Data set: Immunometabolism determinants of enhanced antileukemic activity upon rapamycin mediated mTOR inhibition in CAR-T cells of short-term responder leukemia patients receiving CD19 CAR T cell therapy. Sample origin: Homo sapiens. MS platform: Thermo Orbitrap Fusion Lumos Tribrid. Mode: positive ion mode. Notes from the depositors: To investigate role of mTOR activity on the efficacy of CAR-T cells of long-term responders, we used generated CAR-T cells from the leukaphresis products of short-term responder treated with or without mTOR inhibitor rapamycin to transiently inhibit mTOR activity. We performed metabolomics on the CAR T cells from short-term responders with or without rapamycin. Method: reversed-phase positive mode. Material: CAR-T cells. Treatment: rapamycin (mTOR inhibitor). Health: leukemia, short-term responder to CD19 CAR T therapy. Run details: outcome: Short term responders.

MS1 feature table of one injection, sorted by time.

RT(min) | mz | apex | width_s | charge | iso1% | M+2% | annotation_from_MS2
15.89 | 683.348 | 3.6e6 | 4 | 1 | 40 | - |
15.89 | 346.222 | 3.2e6 | 62 | - | - | - | C17H32NO6+
15.90 | 121.966 | 3.4e6 | 30 | - | - | - |
15.90 | 103.955 | 2.3e6 | 11 | - | - | - |
15.90 | 392.264 | 2.1e6 | 61 | 1 | 30 | - |
15.95 | 459.266 | 2.4e6 | 5 | 1 | 44 | - |
15.95 | 408.259 | 2.4e6 | 49 | - | - | - |
15.95 | 353.341 | 2.2e6 | 10 | 1 | 21 | - |
15.96 | 704.193 | 2.7e6 | 5 | - | - | - |
15.96 | 420.259 | 2.4e6 | 81 | 1 | 39 | - |
15.96 | 705.194 | 2.1e6 | 5 | - | - | - |
15.98 | 352.233 | 4.1e6 | 53 | - | - | - | C16H34NO7+
15.98 | 130.159 | 2.8e6 | 94 | - | - | - |
15.98 | 118.123 | 2.4e6 | 87 | - | - | - |
15.98 | 334.223 | 2.4e6 | 58 | - | - | - |
15.98 | 334.186 | 2.2e6 | 128 | - | - | - |
15.99 | 924.269 | 9.4e6 | 13 | 1 | 91 | 81 |
15.99 | 364.233 | 3.9e6 | 85 | - | - | - | C17H34NO7+
16.00 | 302.196 | 2.2e6 | 92 | - | - | - | C15H28NO5+
16.02 | 124.087 | 2.6e7 | 2 | - | - | - |
16.02 | 332.207 | 2.1e6 | 61 | - | - | - |
16.05 | 138.091 | 2.8e7 | 44 | - | - | - | C8H12NO+
16.06 | 122.096 | 1.4e8 | 61 | - | - | - | C8H12N+
16.06 | 455.335 | 3.1e6 | 5 | - | - | - |
16.06 | 415.342 | 2.3e6 | 4 | - | - | - |
16.09 | 202.217 | 3.7e6 | 112 | - | - | - | C12H28NO+
16.10 | 126.103 | 2.8e6 | 3 | - | - | - |
16.10 | 111.092 | 2.7e6 | 3 | - | - | - |
16.11 | 124.087 | 3.4e7 | 2 | 1 | 6 | - |
16.16 | 423.384 | 4.2e6 | 6 | 1 | 28 | - | C27H51O3+
16.16 | 440.410 | 2.1e6 | 7 | 1 | 31 | - |
16.17 | 124.087 | 3.2e7 | 4 | - | - | - |
16.18 | 267.159 | 2.1e6 | 122 | - | - | - |
16.23 | 645.466 | 2.8e6 | 5 | 2 | 86 | - |
16.24 | 623.453 | 3.6e6 | 5 | 2 | 58 | - |
16.24 | 126.102 | 2.1e6 | 8 | - | - | - |
16.27 | 579.427 | 4.6e6 | 4 | 2 | 62 | - |
16.27 | 601.440 | 4.0e6 | 6 | 2 | 78 | - |
16.31 | 557.413 | 3.2e6 | 5 | 2 | 92 | - |
16.31 | 535.400 | 2.7e6 | 7 | 2 | 50 | - |
16.36 | 284.295 | 2.4e6 | 6 | - | - | - |
16.37 | 628.195 | 7.5e7 | 4 | 1 | 57 | 41 |
16.37 | 371.101 | 1.6e7 | 4 | 1 | 30 | 18 |
16.37 | 355.070 | 1.4e7 | 4 | 1 | 28 | 24 |
16.37 | 445.120 | 5.9e6 | 4 | 1 | 39 | 25 |
16.37 | 223.064 | 4.4e6 | 5 | - | - | - |
16.37 | 656.226 | 4.2e6 | 4 | 1 | 56 | 44 |
16.37 | 248.059 | 3.5e6 | 4 | - | - | - |
16.37 | 429.089 | 3.3e6 | 4 | 1 | 35 | - |
16.37 | 633.150 | 2.5e6 | 4 | - | - | - |
16.39 | 647.422 | 2.3e6 | 8 | 1 | 59 | - |
16.43 | 537.535 | 3.6e6 | 12 | 1 | 31 | - |
16.49 | 138.091 | 2.6e7 | 14 | - | - | - | C8H12NO+
16.50 | 1148.322 | 2.4e6 | 27 | - | - | - |
16.54 | 122.096 | 1.2e8 | 10 | - | - | - | C8H12N+
16.56 | 138.091 | 2.7e7 | 7 | - | - | - | C8H12NO+
16.57 | 247.167 | 4.4e6 | 93 | - | - | - | C12H19N6+
16.58 | 665.432 | 4.5e6 | 6 | 1 | 49 | 18 |
16.58 | 1147.324 | 2.3e6 | 23 | - | - | - |
16.58 | 1149.321 | 2.1e6 | 26 | - | - | - |
16.60 | 778.212 | 2.3e6 | 5 | 1 | 73 | 65 |
16.61 | 313.163 | 4.5e6 | 41 | - | - | - |
16.61 | 351.178 | 2.5e6 | 35 | - | - | - |
16.61 | 1146.324 | 2.1e6 | 26 | - | - | - |
16.63 | 1074.304 | 2.5e6 | 26 | 1 | 70 | - |
16.65 | 1072.305 | 2.4e6 | 25 | - | - | - |
16.66 | 138.091 | 2.7e7 | 2 | - | - | - | C8H12NO+
16.67 | 369.188 | 4.3e6 | 40 | - | - | - |
16.67 | 387.199 | 3.5e6 | 39 | - | - | - |
16.67 | 269.137 | 2.2e6 | 35 | - | - | - |
16.68 | 295.152 | 3.6e6 | 42 | - | - | - |
16.68 | 403.194 | 3.5e6 | 37 | - | - | - |
16.68 | 425.215 | 3.1e6 | 38 | - | - | - |
16.68 | 439.230 | 2.6e6 | 38 | - | - | - |
16.69 | 385.183 | 4.3e6 | 39 | - | - | - |
16.69 | 461.236 | 2.1e6 | 37 | - | - | - |
16.70 | 393.298 | 4.7e6 | 6 | 1 | 22 | - |
16.70 | 443.225 | 4.3e6 | 39 | - | - | - |
16.70 | 343.173 | 3.1e6 | 35 | - | - | - |
16.70 | 1073.306 | 3.0e6 | 24 | - | - | - |
16.70 | 441.210 | 2.4e6 | 38 | 1 | 27 | - |
16.71 | 329.157 | 1.1e7 | 40 | - | - | - |
16.71 | 399.199 | 3.3e6 | 36 | 1 | 26 | - | C18H32NaO8+
16.72 | 397.183 | 2.9e6 | 37 | - | - | - |
16.74 | 123.080 | 1.1e7 | 11 | - | - | - | C8H11O+
16.74 | 367.173 | 2.7e6 | 39 | - | - | - |
16.74 | 499.251 | 2.5e6 | 28 | - | - | - |
16.74 | 483.256 | 2.3e6 | 37 | 1 | 27 | - |
16.74 | 415.194 | 2.3e6 | 37 | - | - | - |
16.75 | 139.095 | 3.0e6 | 107 | - | - | - |
16.75 | 383.204 | 2.6e6 | 37 | - | - | - |
16.75 | 355.173 | 2.4e6 | 36 | - | - | - |
16.75 | 183.102 | 2.3e6 | 162 | - | - | - |
16.75 | 327.178 | 2.2e6 | 28 | - | - | - |
16.75 | 517.262 | 2.1e6 | 37 | - | - | - |
16.76 | 353.157 | 2.3e6 | 36 | - | - | - |
16.77 | 311.147 | 5.1e6 | 40 | - | - | - |
16.77 | 341.157 | 4.5e6 | 38 | - | - | - |
16.77 | 427.230 | 3.0e6 | 38 | - | - | - |
16.77 | 455.225 | 2.4e6 | 38 | 1 | 30 | - |
16.77 | 457.241 | 2.1e6 | 36 | - | - | - |
16.78 | 381.188 | 3.2e6 | 39 | - | - | - |
16.78 | 323.147 | 3.0e6 | 39 | 1 | 20 | - |
16.78 | 459.220 | 2.8e6 | 38 | - | - | - |
16.78 | 345.131 | 2.2e6 | 19 | - | - | - |
16.80 | 325.163 | 3.1e6 | 41 | 1 | 19 | - |
16.81 | 138.091 | 3.4e7 | 23 | - | - | - | C8H12NO+
16.81 | 123.080 | 9.2e6 | 4 | - | - | - | C8H11O+
16.81 | 409.220 | 2.2e6 | 41 | 1 | 28 | - |
16.82 | 786.600 | 6.3e6 | 32 | 1 | 54 | - | C44H85NO8P+
16.82 | 111.020 | 4.2e6 | 4 | - | - | - |
16.82 | 139.988 | 3.9e6 | 7 | - | - | - |
16.83 | 776.232 | 1.9e7 | 13 | 1 | 71 | 56 |
16.86 | 152.071 | 1.2e7 | 7 | 1 | 8 | - |
16.86 | 112.018 | 6.8e6 | 3 | - | - | - |
16.86 | 100.510 | 4.5e6 | 3 | - | - | - |
16.89 | 123.080 | 7.4e6 | 8 | - | - | - | C8H11O+
16.89 | 118.086 | 4.2e6 | 8 | - | - | - |
16.92 | 184.986 | 1.9e7 | 9 | 1 | 6 | 38 |
16.92 | 100.510 | 1.0e7 | 9 | - | - | - |
16.92 | 140.996 | 3.4e6 | 8 | - | - | - |
16.92 | 151.035 | 3.1e6 | 7 | 1 | 12 | 14 |
16.92 | 143.959 | 2.1e6 | 9 | - | - | - |
16.93 | 144.982 | 4.1e7 | 16 | - | - | - |
16.93 | 111.020 | 3.8e7 | 11 | - | - | - |
16.93 | 139.988 | 2.4e7 | 11 | 1 | 4 | 38 |
16.93 | 112.018 | 1.5e7 | 10 | - | - | - |
16.93 | 125.986 | 3.9e6 | 3 | - | - | - |
16.93 | 291.890 | 2.2e6 | 7 | - | - | - |
16.93 | 121.966 | 2.2e6 | 13 | - | - | - |
16.93 | 115.964 | 2.1e6 | 12 | - | - | - |
16.93 | 123.040 | 2.1e6 | 8 | - | - | - |
16.95 | 102.034 | 4.3e6 | 2 | - | - | - |
16.95 | 111.522 | 3.6e6 | 10 | - | - | - |
16.97 | 102.034 | 6.9e6 | 3 | - | - | - |
16.97 | 113.017 | 2.2e6 | 9 | - | - | - |
16.98 | 167.013 | 6.1e6 | 9 | 1 | 6 | - |
16.98 | 125.986 | 5.8e6 | 3 | - | - | - |
16.98 | 273.917 | 2.4e6 | 8 | - | - | - |
17.01 | 125.986 | 5.1e6 | 6 | - | - | - |
17.15 | 100.510 | 2.6e6 | 15 | - | - | - |
17.22 | 123.080 | 2.8e6 | 12 | - | - | - |
17.38 | 158.961 | 4.4e6 | 7 | - | - | - |
17.47 | 113.964 | 2.8e6 | 5 | - | - | - |
17.61 | 158.961 | 1.3e7 | 11 | - | - | - |
17.68 | 158.961 | 1.5e7 | 4 | - | - | - |
17.71 | 122.096 | 6.0e6 | 14 | - | - | - |
17.73 | 128.951 | 2.7e6 | 14 | - | - | - |
17.81 | 158.961 | 2.0e7 | 11 | - | - | - |
17.81 | 144.982 | 4.9e6 | 21 | - | - | - |
17.81 | 128.951 | 2.8e6 | 5 | - | - | - |
17.90 | 158.961 | 2.1e7 | 3 | - | - | - |
17.91 | 137.987 | 2.1e6 | 26 | - | - | - |
17.95 | 122.096 | 4.5e6 | 11 | - | - | - |
18.14 | 122.096 | 3.7e6 | 8 | - | - | - |
18.20 | 169.977 | 5.2e6 | 100 | - | - | - |
18.20 | 144.982 | 3.9e6 | 7 | - | - | - |
18.22 | 158.961 | 2.7e7 | 22 | - | - | - |
18.22 | 199.988 | 3.2e6 | 100 | - | - | - |
18.30 | 144.982 | 3.6e6 | 6 | - | - | - |
18.31 | 137.987 | 2.5e6 | 80 | - | - | - |
18.34 | 144.982 | 4.3e6 | 5 | - | - | - |
18.37 | 158.961 | 2.7e7 | 7 | - | - | - |
18.39 | 128.951 | 3.8e6 | 49 | - | - | - |
18.43 | 144.982 | 3.5e6 | 9 | - | - | - |
18.52 | 158.961 | 2.5e7 | 4 | - | - | - |
18.61 | 144.982 | 2.8e6 | 6 | - | - | - |
18.66 | 158.961 | 2.4e7 | 6 | - | - | - |
18.70 | 144.982 | 3.2e6 | 8 | - | - | - |
18.75 | 122.096 | 2.2e6 | 5 | - | - | - |
18.90 | 139.982 | 2.1e6 | 11 | - | - | - |
18.98 | 158.961 | 2.2e7 | 5 | - | - | - |
19.08 | 139.982 | 2.5e6 | 11 | - | - | - |
19.09 | 158.961 | 2.1e7 | 14 | - | - | - |
19.10 | 141.959 | 2.2e6 | 111 | - | - | - |
19.21 | 139.982 | 2.8e6 | 10 | - | - | - |
19.32 | 139.982 | 2.8e6 | 5 | - | - | - |
19.40 | 141.959 | 2.3e6 | 11 | - | - | - |
19.41 | 158.961 | 1.7e7 | 4 | - | - | - |
19.45 | 139.982 | 2.8e6 | 2 | - | - | - |
19.48 | 158.961 | 1.7e7 | 4 | - | - | - |
19.54 | 158.961 | 1.7e7 | 5 | - | - | - |
19.59 | 139.982 | 3.1e6 | 9 | - | - | - |
19.64 | 139.982 | 3.1e6 | 2 | - | - | - |
19.65 | 158.961 | 1.6e7 | 5 | - | - | - |
19.68 | 139.982 | 3.3e6 | 2 | - | - | - |
19.74 | 139.982 | 3.2e6 | 4 | - | - | - |
19.77 | 158.961 | 1.6e7 | 6 | - | - | - |
19.89 | 139.982 | 3.7e6 | 14 | - | - | - |
